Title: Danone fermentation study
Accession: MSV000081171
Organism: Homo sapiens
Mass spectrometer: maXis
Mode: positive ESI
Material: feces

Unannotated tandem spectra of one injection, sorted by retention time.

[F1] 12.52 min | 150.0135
77.0387 11
95.0452 10
95.0823 8
105.0338 100
106.0444 15
108.9590 9
121.1033 6
122.0184 9
136.0821 13
145.0058 6
150.0115 26

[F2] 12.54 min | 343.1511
105.0309 31
106.0349 8
136.9294 2
149.0558 6
150.9398 2
163.0747 100
164.0761 11
172.9557 3
187.1356 2
195.0063 2
283.0233 2
316.8409 2
321.0124 2

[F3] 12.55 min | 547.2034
149.0626 2
233.0779 16
234.0792 3
337.1052 100
338.0772 2
338.1054 10
339.1208 4
398.7889 2
418.7191 3
435.8699 3
453.9796 3
469.0660 4
471.0580 3
481.8428 2
486.3735 4
498.5200 2
498.9799 3
527.5685 3

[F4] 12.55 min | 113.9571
90.9482 100
91.9520 10
100.9457 7
108.9604 47

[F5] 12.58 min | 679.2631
232.9258 3
261.0920 2
296.7719 2
337.0482 5
337.1042 60
337.1470 3
338.0849 3
338.1068 6
363.3375 3
364.9878 4
365.0620 3
365.1382 100
366.1414 38
474.7406 3
534.2773 3
552.8885 2
622.2927 4
637.5440 3

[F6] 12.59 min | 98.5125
78.0011 26
80.9298 8
87.0045 100
88.0024 12
96.0109 71

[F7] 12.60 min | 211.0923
105.0329 20
106.0261 3
108.0919 5
123.0279 2
139.0393 3
149.0596 100
150.0622 10
168.0135 2
169.0390 3
170.9760 3
177.0895 3
178.9976 4
188.0161 4
197.0148 2
211.0950 3

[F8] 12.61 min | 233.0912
105.0308 21
135.9883 28
154.9638 21
155.9782 16
192.9814 16
197.0119 43
209.0656 100
210.9934 16
215.0258 29
218.0811 43
224.8329 19
228.9655 15

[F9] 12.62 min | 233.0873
105.0325 100
153.0892 19
154.9610 22
160.9900 21
168.9432 31
179.0012 38
186.9264 21
188.8987 38
192.9779 23
193.9370 25
197.0098 25
209.0652 27
215.0253 21
218.0083 20
218.0656 22
225.8981 19
228.9593 27
230.9236 23

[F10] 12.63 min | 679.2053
105.0359 3
115.0257 2
149.0616 3
242.9169 3
335.1016 3
337.0363 3
337.1049 51
338.1132 13
363.0180 3
365.1370 100
366.1411 23
367.1518 8
384.8141 4
401.8807 3
474.8827 3
531.2586 3
594.8058 3
677.2550 3

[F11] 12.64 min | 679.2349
109.1050 3
337.0564 3
337.1039 42
338.1107 9
352.8358 3
365.1367 100
366.1403 32
379.8387 3
401.9689 4
404.8203 4
444.7668 3
459.4460 3
526.8436 4
590.9075 3
610.7108 4
617.1031 3
634.4349 3
640.7101 4

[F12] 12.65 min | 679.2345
149.0638 5
161.9885 4
163.0795 3
271.0093 5
273.7146 5
337.1022 55
338.1083 17
364.8142 6
365.1344 100
366.1386 22
391.0725 3
427.8709 4
453.3703 4
502.7580 4
529.2964 5
577.3509 3
590.6481 3
644.8307 4

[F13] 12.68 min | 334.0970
105.0298 2
105.0472 2
133.0881 3
149.0597 100
150.0650 11
313.0638 3

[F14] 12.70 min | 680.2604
337.1064 46
338.1136 6
344.9704 4
361.7372 4
365.1360 100
366.1378 19
366.8214 4
367.1480 4
380.4492 4
419.4874 2
435.1405 3
453.0413 2
468.0148 2
515.7462 3
525.8715 2
639.4556 3
658.6307 3
678.3018 2

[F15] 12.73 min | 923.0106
228.9081 5
246.9197 5
247.9338 15
248.9178 5
250.9099 10
319.9364 12
431.9478 5
451.9545 7
453.9463 12
454.9382 6
545.9602 6
563.9609 7
565.9635 17
677.9761 40
678.9765 12
789.9885 59
790.9943 5
923.0119 100

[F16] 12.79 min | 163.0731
105.0337 53
117.0494 7
118.9438 7
123.0286 9
137.0088 5
144.9924 9
163.0765 100

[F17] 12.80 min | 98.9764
80.0122 26
87.0054 42
96.0102 100

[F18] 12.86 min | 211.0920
105.0079 5
105.0335 43
106.0225 3
149.0235 3
149.0588 100
150.0630 15
150.9329 3
161.9981 3
163.9875 3
187.0108 4
193.1227 3
193.9352 3
198.8908 4
204.9641 3
211.0942 4

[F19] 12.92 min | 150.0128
77.0372 6
80.9438 4
88.0139 7
99.0027 5
105.0329 100
106.0396 13
116.9655 7
150.0127 27

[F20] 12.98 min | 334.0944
80.0179 3
89.0227 3
105.0322 28
132.9719 2
146.9936 2
149.0600 100
150.0611 12
178.9993 2
193.9266 2
203.0603 2
240.2881 4
294.8928 2
328.8620 3
330.8451 7

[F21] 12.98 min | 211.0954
84.9590 6
104.8912 5
105.0337 72
106.0376 13
133.0832 5
140.9588 4
149.0195 8
149.0587 100
150.0499 4
150.9632 5
151.0575 4
154.0929 4
175.1407 4
175.9210 4
188.9293 7
193.9274 5
195.1215 7
205.9449 6

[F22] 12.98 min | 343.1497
105.0331 19
149.0616 3
163.0748 100
164.0817 12
165.0882 3
172.9539 2
230.9379 2
231.0008 2
309.8808 3
329.8818 3
333.9091 2

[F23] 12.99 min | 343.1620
105.0327 17
106.0392 3
149.0585 5
163.0755 100
164.0796 11
283.0231 2
295.0533 2
